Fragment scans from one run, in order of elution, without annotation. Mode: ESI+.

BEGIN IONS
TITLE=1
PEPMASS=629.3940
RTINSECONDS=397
335.2390 35
353.2505 100
354.2527 37
355.2647 27
371.2612 40
390.2310 33
399.2397 76
408.2434 84
408.7481 40
417.2508 58
417.7514 47
426.2556 49
426.7554 30
427.2164 40
435.2603 47
445.2294 57
463.2392 54
481.2505 34
END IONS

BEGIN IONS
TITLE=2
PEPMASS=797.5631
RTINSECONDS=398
245.1545 10
307.2471 9
335.2401 15
337.2526 9
353.2502 98
354.2516 20
355.2660 66
356.2694 19
359.2642 9
371.2613 46
372.2635 19
373.2754 28
374.2415 13
374.2790 9
389.2719 100
390.2743 25
391.2814 10
407.2830 43
END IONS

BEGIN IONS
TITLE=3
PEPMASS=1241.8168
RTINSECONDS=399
353.2491 4
389.2705 5
390.2764 3
407.2820 9
408.2851 5
424.3098 6
425.3120 3
427.2483 3
429.2651 100
430.2683 22
431.2684 4
447.2750 4
629.3931 6
629.8962 5
630.3945 3
835.5402 15
836.5438 9
837.5442 3
END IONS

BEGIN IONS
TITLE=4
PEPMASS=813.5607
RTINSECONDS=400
243.1402 6
245.1555 5
271.1715 7
307.2443 8
317.2291 3
325.2553 3
335.2401 19
336.2424 4
353.2516 100
354.2542 20
355.2640 7
371.2620 41
372.2649 10
373.2747 4
389.2727 52
390.2755 10
407.2835 23
408.2864 6
END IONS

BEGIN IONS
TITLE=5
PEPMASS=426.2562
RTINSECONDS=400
145.1021 17
157.1025 16
197.1344 17
199.1495 15
209.1337 14
211.1483 10
227.1454 14
243.1392 9
245.1555 20
271.1703 20
317.2275 14
335.2391 33
336.2440 14
353.2507 100
354.2520 27
355.2580 14
371.2600 33
409.2087 18
END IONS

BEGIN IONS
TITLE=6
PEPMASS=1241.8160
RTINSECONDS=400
353.2495 5
354.2557 2
371.2600 3
389.2732 7
390.2769 3
407.2833 9
408.2848 5
424.3093 7
425.3123 3
429.2650 100
430.2681 24
431.2684 4
447.2754 5
629.3945 3
629.8940 4
835.5407 15
836.5455 8
837.5460 3
END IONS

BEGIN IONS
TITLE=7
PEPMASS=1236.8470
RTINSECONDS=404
335.2373 8
353.2464 54
354.2493 13
371.2570 22
372.2612 6
389.2674 68
390.2706 20
407.2769 52
408.2803 19
423.0853 7
424.3044 100
425.3078 28
429.2598 54
629.3865 5
813.5506 14
814.5524 6
830.5784 6
835.5306 10
END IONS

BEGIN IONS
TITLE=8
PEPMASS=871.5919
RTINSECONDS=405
271.1696 11
335.2381 26
353.2467 92
354.2542 14
355.2595 13
371.2570 57
372.2598 14
389.2681 100
390.2712 19
393.2788 28
394.2812 18
407.2787 24
411.2874 38
412.2920 15
429.2997 37
431.3152 16
447.3114 26
467.3092 21
END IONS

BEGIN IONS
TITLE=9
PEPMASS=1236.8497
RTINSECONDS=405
335.2361 8
353.2475 46
354.2485 14
371.2570 29
372.2584 11
389.2678 94
390.2709 21
407.2787 77
408.2818 24
409.2845 6
423.0894 6
424.3049 100
425.3061 32
429.2611 62
430.2614 7
813.5502 11
814.5505 10
835.5305 9
END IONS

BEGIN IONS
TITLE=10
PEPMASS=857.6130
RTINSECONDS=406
323.2357 28
324.2387 9
341.2473 75
342.2495 18
343.2595 8
353.2460 21
359.2572 100
360.2623 22
371.2560 15
377.2671 24
378.2717 9
379.2967 9
389.2679 22
397.3097 11
407.2800 11
415.3204 20
430.2922 10
433.3269 9
END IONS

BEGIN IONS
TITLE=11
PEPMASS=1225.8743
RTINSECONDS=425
337.2523 6
355.2661 89
356.2676 58
357.2698 7
373.2774 100
373.9094 6
374.2790 87
375.2803 13
391.2847 30
392.2876 7
781.5610 8
782.5645 4
799.5731 31
800.5759 15
801.5782 4
817.5848 49
818.5888 36
819.5895 14
END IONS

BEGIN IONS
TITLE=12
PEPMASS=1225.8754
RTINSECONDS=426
337.2527 7
355.2661 89
355.8819 4
356.2676 64
357.2697 6
373.2775 100
373.9095 7
374.2789 86
375.2800 13
391.2849 31
392.2876 7
781.5612 8
782.5642 4
799.5732 33
800.5759 15
817.5847 51
818.5886 37
819.5894 15
END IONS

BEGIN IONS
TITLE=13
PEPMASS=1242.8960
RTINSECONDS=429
355.2630 47
356.2660 13
373.2737 100
374.2760 22
391.2842 14
426.3211 88
427.3239 21
431.2765 20
632.4120 5
632.9139 5
799.5703 6
817.5817 39
818.5847 20
819.5887 5
834.6101 5
839.5628 7
855.5278 9
856.5312 4
END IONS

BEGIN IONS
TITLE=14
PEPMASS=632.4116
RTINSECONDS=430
213.1626 4
245.1539 4
273.1821 3
337.2540 5
355.2630 100
356.2652 28
357.2661 6
373.2727 10
374.2786 4
419.2638 2
429.2318 6
447.2408 33
448.2442 9
449.2446 2
465.2517 42
466.2533 14
467.2588 4
483.2598 7
END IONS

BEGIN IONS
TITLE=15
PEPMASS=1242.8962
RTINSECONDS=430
355.2629 51
356.2665 10
373.2735 100
374.2762 25
375.2801 5
391.2834 12
426.3210 81
427.3237 22
431.2758 24
632.4117 7
799.5697 6
817.5823 34
818.5843 19
819.5863 7
834.6089 6
839.5638 9
855.5298 9
856.5289 5
END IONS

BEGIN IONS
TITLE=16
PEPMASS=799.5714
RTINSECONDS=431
213.1654 4
245.1555 8
247.1647 3
319.2413 4
337.2501 7
339.2698 6
353.2482 7
355.2627 100
355.3325 4
356.2659 27
357.2755 7
358.2787 4
371.2628 5
373.2726 60
374.2765 11
388.3018 4
389.2704 10
390.2726 3
END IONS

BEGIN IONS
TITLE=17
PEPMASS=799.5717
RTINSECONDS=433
245.1539 3
319.2408 3
337.2520 5
355.2633 100
356.2659 21
357.2726 3
371.2568 3
373.2733 42
374.2763 10
391.2806 2
END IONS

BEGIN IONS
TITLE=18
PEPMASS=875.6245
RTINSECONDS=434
157.0856 3
253.1953 2
355.2632 32
356.2656 9
373.2729 25
374.2757 6
395.2939 6
413.3057 100
414.3078 25
415.3097 5
431.3156 72
432.3183 17
433.3210 3
449.3246 2
END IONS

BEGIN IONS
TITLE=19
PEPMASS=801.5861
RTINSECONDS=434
213.1632 3
245.1542 4
319.2406 2
337.2520 6
355.2631 100
356.2658 29
357.2708 4
373.2733 41
374.2758 12
END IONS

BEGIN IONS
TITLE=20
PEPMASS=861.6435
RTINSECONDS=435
321.2560 3
339.2681 9
355.2618 24
356.2663 6
373.2731 12
374.2764 5
381.3150 28
382.3172 7
399.3257 35
400.3290 12
414.3007 100
415.3030 33
416.3053 6
417.3359 29
418.3394 9
432.3107 30
433.3139 15
450.3198 6
END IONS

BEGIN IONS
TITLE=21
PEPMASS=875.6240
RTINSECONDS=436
157.0849 2
227.1809 2
253.1945 3
285.1838 2
355.2629 37
356.2654 8
373.2732 29
374.2749 6
395.2941 6
399.3251 3
413.3053 100
414.3077 27
415.3102 6
417.3357 3
431.3152 71
432.3180 20
433.3214 4
449.3248 4
END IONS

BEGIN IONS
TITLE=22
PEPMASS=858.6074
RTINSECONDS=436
339.2679 8
343.2608 4
355.2622 17
356.2667 4
373.2730 12
381.3147 21
382.3181 3
399.3250 24
400.3292 3
414.3002 100
415.3029 23
416.3057 5
417.3357 17
432.3102 34
433.3142 9
447.2495 6
448.2503 3
450.3187 6
END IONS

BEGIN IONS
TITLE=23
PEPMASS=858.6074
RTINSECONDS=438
307.2413 8
325.2522 38
326.2549 7
339.2676 9
343.2627 44
355.2616 27
361.2721 13
373.2725 19
381.3147 38
399.3254 36
414.2994 100
415.3032 31
417.3348 32
432.3098 41
433.3147 11
447.2477 11
450.3192 8
453.3570 6
END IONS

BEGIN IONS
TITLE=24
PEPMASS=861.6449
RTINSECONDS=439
307.2422 25
308.2447 6
325.2531 98
326.2558 20
343.2636 100
344.2660 23
355.2629 9
361.2734 27
362.2765 6
363.3039 7
381.3151 25
382.3186 6
399.3253 18
414.3005 14
415.3027 6
417.3356 22
418.3399 6
453.3569 11
END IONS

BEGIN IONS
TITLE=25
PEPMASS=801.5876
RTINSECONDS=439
245.1530 3
337.2518 4
355.2636 100
356.2663 22
357.2705 3
373.2738 37
374.2769 9
END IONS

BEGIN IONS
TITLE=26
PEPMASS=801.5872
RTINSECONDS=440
245.1527 3
337.2516 5
355.2635 100
356.2664 25
357.2712 4
373.2737 40
374.2762 10
END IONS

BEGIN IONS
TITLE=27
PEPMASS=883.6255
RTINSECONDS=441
325.2506 5
326.2565 4
343.2632 9
344.2653 5
355.2599 6
356.2646 7
357.2816 4
373.2737 8
418.3426 3
431.2751 20
432.2766 6
472.3055 7
473.3118 4
475.3385 100
476.3420 34
477.3431 5
489.3157 5
494.3489 3
END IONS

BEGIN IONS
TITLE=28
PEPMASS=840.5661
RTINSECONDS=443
307.2443 7
325.2521 7
343.2626 7
355.2659 7
357.2737 5
359.2854 6
369.2429 10
373.2684 8
386.2949 15
414.2979 8
423.2790 7
429.2595 19
430.2677 7
431.2753 100
432.2795 25
433.2805 10
434.2900 5
447.2333 8
END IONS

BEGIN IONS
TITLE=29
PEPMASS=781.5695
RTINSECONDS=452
247.1713 3
337.2554 10
338.2591 3
355.2667 46
356.2700 11
373.2774 6
391.2890 100
392.2914 26
393.2939 3
END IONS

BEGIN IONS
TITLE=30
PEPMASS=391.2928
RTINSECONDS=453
105.0719 24
107.0870 23
119.0878 22
121.1030 18
133.1028 33
135.1191 24
145.1033 43
147.1192 47
159.1194 52
161.1349 35
173.1354 29
199.1511 29
207.1413 20
213.1675 20
247.1731 23
337.2584 33
355.2697 100
356.2725 20
END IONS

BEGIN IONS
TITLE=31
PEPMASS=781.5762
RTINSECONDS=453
247.1730 3
337.2583 10
338.2614 3
355.2697 49
356.2730 11
373.2797 6
391.2919 100
392.2947 25
393.2968 3
END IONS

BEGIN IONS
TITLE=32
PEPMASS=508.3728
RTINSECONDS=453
145.1030 21
159.1191 17
161.1346 12
171.1195 17
199.1506 13
200.1309 12
201.1666 13
213.1666 19
227.1826 19
241.1985 26
253.1992 32
255.2149 14
281.2296 17
361.2949 12
379.3053 62
380.3099 17
454.3399 100
455.3416 37
END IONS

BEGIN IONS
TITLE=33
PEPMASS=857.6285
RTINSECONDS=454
355.2699 4
367.3073 3
391.2919 7
413.3123 100
414.3144 29
415.3180 5
431.3222 56
432.3256 14
433.3288 2
546.3192 3
END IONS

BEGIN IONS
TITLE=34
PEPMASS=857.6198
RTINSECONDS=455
147.1206 3
241.1946 4
253.1971 3
355.2638 6
367.3013 3
373.2740 5
391.2870 6
392.2878 4
411.2932 3
413.3076 100
414.3113 34
415.3161 4
429.3025 3
431.3173 54
432.3215 15
469.2916 4
544.3661 6
546.3193 3
END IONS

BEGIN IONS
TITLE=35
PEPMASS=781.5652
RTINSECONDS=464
159.1161 3
191.1425 2
247.1684 3
319.2412 5
337.2531 44
338.2556 11
355.2652 100
356.2666 40
357.2720 6
373.2755 97
374.2770 35
375.2794 3
391.2851 36
392.2875 11
END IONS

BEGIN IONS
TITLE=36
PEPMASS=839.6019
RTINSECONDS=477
269.1884 9
287.2007 14
313.2141 15
337.2546 12
355.2618 67
356.2663 12
373.2714 50
374.2755 18
377.2832 19
391.2863 13
395.2936 100
396.2969 31
397.3061 10
413.3022 48
414.3075 17
415.3177 13
431.3141 43
432.3170 17
END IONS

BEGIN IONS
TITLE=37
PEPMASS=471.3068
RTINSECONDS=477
93.0682 8
151.1110 8
165.0909 7
175.1462 14
197.1331 6
201.1641 8
243.2129 6
251.1770 7
285.2406 13
348.2154 9
356.2693 7
398.2567 7
436.2920 7
437.3388 6
447.2375 17
455.3481 6
469.2922 8
471.3076 100
END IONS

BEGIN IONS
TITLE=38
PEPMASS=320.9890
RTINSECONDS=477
131.0844 8
140.0362 11
145.0999 7
165.0712 12
165.0903 9
205.0659 10
212.0382 29
213.0364 9
214.0340 12
228.0329 6
239.0250 8
249.0536 7
254.0463 7
275.0007 34
276.9965 26
291.0021 6
318.9916 100
320.9891 62
END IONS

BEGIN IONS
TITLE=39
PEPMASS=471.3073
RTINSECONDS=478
133.0972 7
159.1157 6
204.0605 4
213.1591 4
234.1877 4
289.1967 5
293.1922 4
309.0963 6
348.2939 4
355.2553 5
357.2857 5
411.2257 5
413.2639 7
429.0823 4
429.2344 6
437.3401 5
469.2896 11
471.3068 100
END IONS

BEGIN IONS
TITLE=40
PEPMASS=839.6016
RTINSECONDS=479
155.0690 15
269.1946 16
355.2604 65
356.2667 14
373.2711 25
374.2753 17
377.2839 12
388.2191 12
395.2934 100
396.2941 15
397.3126 13
413.3037 76
414.3061 24
415.2023 13
415.3199 18
431.3147 27
432.3214 21
447.2431 15
END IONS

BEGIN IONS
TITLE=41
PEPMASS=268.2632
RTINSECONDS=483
93.0185 11
109.1057 11
117.9355 12
125.9529 13
135.0827 16
141.0947 12
144.0912 13
151.9760 17
155.0059 15
175.0116 11
185.0440 14
212.2102 15
224.1471 12
225.0945 12
226.2560 13
229.1294 13
251.1539 12
268.2628 100
END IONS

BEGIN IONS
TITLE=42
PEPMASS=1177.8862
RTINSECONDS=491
175.1478 3
189.1631 3
195.1378 3
215.1790 3
243.2105 3
275.2006 4
339.2685 17
340.2716 4
357.2840 100
357.9009 10
358.2842 99
359.2854 15
375.2907 54
376.2930 17
393.3005 10
749.5715 3
785.5938 13
786.5966 6
END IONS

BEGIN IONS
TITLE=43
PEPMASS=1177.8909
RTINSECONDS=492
175.1478 5
195.1376 6
215.1793 6
243.2102 6
275.2002 6
339.2686 32
340.2715 8
357.2851 100
357.8552 5
357.9058 32
358.2850 100
359.2856 26
375.2910 72
376.2933 25
393.3001 17
749.5722 6
785.5952 21
786.5971 11
END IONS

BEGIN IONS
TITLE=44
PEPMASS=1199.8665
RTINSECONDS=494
357.2787 9
358.2821 2
415.2830 100
416.2854 22
417.2885 3
433.2921 14
434.2956 4
807.5712 2
END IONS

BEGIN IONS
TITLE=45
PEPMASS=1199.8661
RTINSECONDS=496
357.2782 11
358.2809 3
415.2826 100
416.2853 25
417.2882 4
433.2917 15
434.2953 4
807.5740 4
END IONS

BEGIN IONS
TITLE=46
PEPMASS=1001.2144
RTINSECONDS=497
275.1985 4
339.2655 3
357.2786 100
358.2811 33
359.2860 4
415.2820 34
416.2851 9
431.2473 4
433.2926 4
449.2559 10
787.5164 10
788.5187 6
805.5298 14
806.5311 8
823.5356 5
824.5446 3
841.5498 5
842.5522 3
END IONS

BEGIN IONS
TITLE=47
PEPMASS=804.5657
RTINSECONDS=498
201.1635 5
247.1700 4
339.2685 4
355.2622 17
356.2628 7
357.2778 93
358.2806 24
359.2851 6
373.2731 6
415.2810 100
416.2845 16
431.2447 21
432.2454 5
433.2901 18
449.2575 35
450.2575 9
467.2674 6
787.5219 5
END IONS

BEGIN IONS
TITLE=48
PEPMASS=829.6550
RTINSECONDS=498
163.1491 3
175.1487 3
189.1628 4
201.1637 4
215.1804 4
243.2116 4
257.2267 6
299.2585 3
357.2773 16
358.2808 4
365.3187 3
383.3294 15
384.3333 4
401.3411 100
402.3437 25
403.3482 3
419.3520 8
420.3545 4
END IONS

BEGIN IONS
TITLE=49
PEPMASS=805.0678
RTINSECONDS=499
195.1379 4
247.1678 4
355.2616 11
356.2678 5
357.2783 78
358.2822 26
373.2766 4
375.2894 4
413.2669 8
415.2811 100
416.2845 17
431.2456 13
432.2476 6
433.2919 13
449.2567 25
450.2601 8
467.2696 6
787.5215 4
END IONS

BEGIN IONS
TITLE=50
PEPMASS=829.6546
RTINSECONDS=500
149.1316 5
175.1480 5
189.1633 7
201.1631 5
203.1772 5
215.1771 6
243.2090 5
357.2776 37
358.2823 8
365.3183 8
367.2972 4
383.3298 42
384.3326 10
385.3117 4
401.3409 100
402.3449 23
403.3472 6
419.3504 9
END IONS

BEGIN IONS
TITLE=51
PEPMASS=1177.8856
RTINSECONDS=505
339.2684 5
355.2628 5
357.2812 100
357.8980 2
358.2828 45
359.2847 4
373.2739 7
375.2896 19
376.2925 4
393.2996 3
785.5925 2
END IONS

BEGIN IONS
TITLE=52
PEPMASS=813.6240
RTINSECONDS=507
113.0956 7
187.1472 3
239.1782 6
257.1891 5
279.2086 4
295.2426 6
349.2890 27
350.2936 7
357.2780 14
358.2822 4
365.3202 3
367.2996 100
368.3024 28
369.3036 5
385.3095 68
386.3137 18
403.3207 5
445.2025 4
END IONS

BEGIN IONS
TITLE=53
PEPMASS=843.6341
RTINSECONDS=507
241.1951 3
253.1942 3
357.2771 10
365.3178 9
367.3004 4
379.2978 3
383.3283 8
385.3099 5
395.2935 6
396.2959 3
397.3091 100
398.3137 28
399.3161 6
401.3385 3
413.3040 6
415.3204 51
416.3209 16
417.3275 5
END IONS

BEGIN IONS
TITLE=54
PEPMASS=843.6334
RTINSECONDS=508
241.1936 4
355.2611 5
357.2784 11
358.2819 3
365.3195 7
367.3005 4
379.2975 3
383.3302 9
395.2932 9
396.2975 5
397.3098 100
398.3127 32
399.3182 8
413.3051 7
414.3076 4
415.3199 54
416.3240 16
417.3274 3
END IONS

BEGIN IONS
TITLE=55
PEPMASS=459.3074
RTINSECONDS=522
93.0318 9
159.1132 9
160.9701 14
161.1268 9
162.0546 9
163.1497 17
165.0900 18
201.1627 8
208.1239 8
235.1407 9
261.2196 9
295.2346 9
315.1645 8
315.6587 8
335.1555 9
342.7673 8
457.3473 9
459.3096 100
END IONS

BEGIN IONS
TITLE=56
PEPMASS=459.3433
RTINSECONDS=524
133.1023 15
139.1129 11
146.1038 11
157.1033 11
169.1010 17
177.1666 13
179.1591 13
180.1022 15
227.1779 15
241.1994 12
262.1555 12
304.7853 11
338.7791 12
373.2206 16
407.2968 14
456.3462 16
457.1469 11
459.3407 100
END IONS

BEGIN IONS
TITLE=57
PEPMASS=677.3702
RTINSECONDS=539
211.0622 7
267.1385 7
277.0135 7
277.0797 7
299.1413 11
303.2325 7
319.2288 7
323.1081 10
337.1004 7
337.2332 7
381.9340 7
437.2779 8
465.7978 7
515.3181 12
516.3220 8
521.1567 7
585.7361 8
677.3680 100
END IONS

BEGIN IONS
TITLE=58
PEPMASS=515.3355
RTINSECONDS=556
89.0756 9
113.0251 9
135.0435 9
155.0756 9
211.1433 9
214.1636 9
292.9071 8
301.2631 8
302.1539 8
374.0508 8
412.2503 8
459.2523 16
489.3051 12
497.3215 52
498.3290 17
513.3205 10
513.3563 17
515.3340 100
END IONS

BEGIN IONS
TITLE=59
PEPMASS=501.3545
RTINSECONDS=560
95.0851 4
199.1753 4
201.0903 4
230.9476 4
261.1807 8
262.1848 6
270.1589 4
310.1286 5
335.1852 4
352.1493 4
377.0001 4
409.1830 4
413.2661 4
414.2860 8
453.7791 4
459.2481 6
499.3708 24
501.3538 100
END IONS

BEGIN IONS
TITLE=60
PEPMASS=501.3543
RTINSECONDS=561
103.0365 4
129.1068 4
135.1174 4
157.0760 4
178.0038 5
182.1139 5
183.0809 7
291.0661 4
292.2338 4
370.1761 4
391.2437 4
413.2711 5
416.0933 4
439.1883 4
455.2792 4
485.3232 4
499.3737 12
501.3548 100
END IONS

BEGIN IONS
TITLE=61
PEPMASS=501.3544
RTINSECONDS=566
121.0296 3
175.1591 3
205.0502 3
211.1462 3
253.2123 3
265.1850 3
278.1962 3
279.0622 3
327.2844 3
407.8309 3
421.1527 3
438.2974 3
461.2621 3
466.2964 4
469.3692 4
494.3173 3
499.3754 19
501.3546 100
END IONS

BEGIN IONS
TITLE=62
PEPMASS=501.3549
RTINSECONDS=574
121.1061 9
123.1180 8
126.0311 8
127.0731 8
156.0761 8
165.0999 15
196.8900 9
221.0937 12
247.0850 8
315.1651 8
326.1311 10
334.3305 10
351.1875 8
425.3032 8
481.3392 8
481.3824 13
499.3699 89
501.3533 100
END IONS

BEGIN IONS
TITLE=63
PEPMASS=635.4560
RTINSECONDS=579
225.0814 7
243.0900 6
261.1000 5
317.2067 9
319.1960 11
330.1967 6
335.1691 6
337.2061 86
338.2068 16
339.1964 10
353.1744 5
355.2160 100
356.2179 24
357.2238 5
359.2047 5
373.2273 13
374.2208 6
635.4536 11
END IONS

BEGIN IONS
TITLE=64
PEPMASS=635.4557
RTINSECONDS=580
141.8823 6
241.1216 6
243.0876 9
261.1024 9
299.1383 8
319.1930 16
321.2384 8
332.1862 7
333.1141 7
337.2041 81
338.2084 20
339.1893 9
353.1799 9
355.2159 100
356.2211 26
373.2296 15
464.2144 7
635.4531 17
END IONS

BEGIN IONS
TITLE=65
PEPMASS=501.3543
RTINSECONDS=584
190.0913 6
205.1528 6
233.1035 7
239.0526 6
241.2182 6
245.0740 6
276.0719 6
283.0980 6
301.1542 6
305.0467 6
351.1989 6
355.2073 8
356.2135 6
378.1948 6
481.3353 9
498.3257 6
499.3679 34
501.3527 100
END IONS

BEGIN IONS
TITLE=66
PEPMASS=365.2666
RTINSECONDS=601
122.1081 11
131.0840 22
135.0553 11
147.0789 12
147.1177 18
149.0161 16
149.1345 18
161.1346 21
173.0611 11
213.1674 12
237.0851 12
276.1635 11
301.1442 12
311.1346 10
327.2327 18
342.2609 11
363.2565 13
365.2665 100
END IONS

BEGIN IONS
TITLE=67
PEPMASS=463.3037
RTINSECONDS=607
98.9834 5
122.0487 6
155.0254 11
165.0930 7
181.0481 5
185.1065 5
186.0868 7
193.0434 5
199.0969 8
215.0888 6
274.9898 5
303.1812 5
304.9662 5
307.1222 6
322.2482 5
337.2666 6
363.0310 6
463.2999 100
END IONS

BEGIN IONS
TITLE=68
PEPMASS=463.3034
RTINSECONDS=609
95.0834 5
121.0975 6
138.9850 6
151.1077 5
156.0738 6
165.0956 5
175.1487 7
177.1723 5
253.0734 5
265.1383 8
297.1342 6
307.2339 5
316.0306 7
373.2752 5
379.1106 5
382.2225 6
423.4406 6
463.3034 100
END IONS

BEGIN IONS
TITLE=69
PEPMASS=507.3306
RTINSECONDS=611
133.0997 9
143.0854 9
165.0191 10
215.1017 10
222.0871 10
241.0888 9
264.1037 9
292.1324 9
309.1357 10
311.2818 8
370.2170 9
371.2177 11
447.2235 9
477.3629 10
478.1841 10
501.2541 8
505.3245 13
507.3293 100
END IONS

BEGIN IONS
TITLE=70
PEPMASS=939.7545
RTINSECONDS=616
339.2210 18
340.2246 3
357.2320 40
358.2340 9
375.2419 13
376.2455 3
639.4880 100
640.4915 42
641.4930 11
END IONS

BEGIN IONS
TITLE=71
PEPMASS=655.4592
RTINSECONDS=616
199.0267 3
335.1709 8
336.1819 4
337.1827 86
338.1860 18
339.1859 4
353.1937 7
354.1937 3
355.1931 100
356.1961 21
357.1966 6
373.2060 8
637.4523 3
655.4552 6
END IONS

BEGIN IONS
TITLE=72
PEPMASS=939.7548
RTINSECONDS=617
339.2213 18
340.2236 5
357.2319 40
358.2363 7
375.2426 13
376.2446 3
639.4882 100
640.4913 41
641.4922 9
END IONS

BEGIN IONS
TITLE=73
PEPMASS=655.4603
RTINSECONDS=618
185.0092 3
189.0038 2
223.0965 2
241.0757 2
299.1183 2
335.1719 9
336.1834 3
337.1824 82
338.1869 20
339.1849 5
353.1936 7
355.1931 100
356.1958 25
357.1985 5
373.2012 7
374.2085 3
483.3463 2
655.4609 6
END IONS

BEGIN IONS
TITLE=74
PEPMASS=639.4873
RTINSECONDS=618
165.0899 7
229.0428 3
319.2254 7
321.2112 17
322.2151 9
339.2209 82
340.2239 25
341.2190 4
343.1587 3
343.2280 6
346.2709 12
357.2319 100
358.2334 18
363.2559 3
375.2408 43
376.2469 8
377.2496 4
639.4869 34
END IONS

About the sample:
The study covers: Homo sapiens, Rattus norvegicus
Mass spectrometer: maXis
Preparation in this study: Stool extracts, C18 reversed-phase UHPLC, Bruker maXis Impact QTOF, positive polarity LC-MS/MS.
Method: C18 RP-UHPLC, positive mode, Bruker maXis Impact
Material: stool
Data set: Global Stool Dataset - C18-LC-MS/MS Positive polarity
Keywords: Stool
